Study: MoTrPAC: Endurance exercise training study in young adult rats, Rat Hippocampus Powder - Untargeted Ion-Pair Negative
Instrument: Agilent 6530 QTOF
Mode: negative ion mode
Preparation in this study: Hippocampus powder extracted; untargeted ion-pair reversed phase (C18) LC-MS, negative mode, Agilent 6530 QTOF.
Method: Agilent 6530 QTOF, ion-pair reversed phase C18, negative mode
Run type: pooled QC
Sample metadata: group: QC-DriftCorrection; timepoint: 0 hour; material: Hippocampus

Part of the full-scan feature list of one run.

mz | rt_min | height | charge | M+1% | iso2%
540.987 | 7.48 | 1.4e3 | - | - | -
415.010 | 7.48 | 1.4e3 | - | - | -
548.987 | 7.48 | 1.3e3 | - | - | -
481.005 | 7.50 | 4.4e3 | 1 | 22 | -
229.012 | 7.50 | 3.9e3 | - | - | -
465.002 | 7.50 | 2.8e3 | - | - | -
458.985 | 7.50 | 2.1e3 | - | - | -
584.985 | 7.50 | 1.4e3 | - | - | -
536.095 | 7.50 | 1.3e3 | - | - | -
452.986 | 7.50 | 1.2e3 | - | - | -
459.029 | 7.52 | 4.0e3 | - | - | -
103.004 | 7.52 | 3.4e3 | - | - | -
87.009 | 7.52 | 2.9e3 | - | - | -
355.005 | 7.52 | 2.5e3 | - | - | -
342.075 | 7.52 | 1.7e3 | - | - | -
601.108 | 7.52 | 1.3e3 | - | - | -
518.986 | 7.52 | 1.2e3 | - | - | -
580.129 | 7.53 | 2.2e3 | - | - | -
550.110 | 7.53 | 1.5e3 | - | - | -
602.109 | 7.53 | 1.5e3 | - | - | -
476.104 | 7.53 | 1.4e3 | - | - | -
350.110 | 7.55 | 4.3e3 | - | - | -
187.981 | 7.55 | 2.6e3 | - | - | -
437.003 | 7.55 | 1.5e3 | - | - | -
320.092 | 7.55 | 1.4e3 | - | - | -
171.987 | 7.55 | 1.3e3 | - | - | -
414.998 | 7.55 | 1.2e3 | - | - | -
572.989 | 7.58 | 1.7e3 | - | - | -
432.112 | 7.58 | 1.3e3 | - | - | -
390.146 | 7.58 | 1.2e3 | - | - | -
654.988 | 7.60 | 1.2e3 | - | - | -
473.031 | 7.62 | 2.3e3 | - | - | -
497.002 | 7.62 | 2.0e3 | - | - | -
374.993 | 7.62 | 1.6e3 | - | - | -
490.991 | 7.62 | 1.4e3 | - | - | -
116.929 | 7.63 | 5.7e3 | - | - | -
511.022 | 7.63 | 2.0e3 | - | - | -
456.998 | 7.63 | 1.6e3 | - | - | -
372.171 | 7.63 | 1.4e3 | - | - | -
562.987 | 7.63 | 1.2e3 | - | - | -
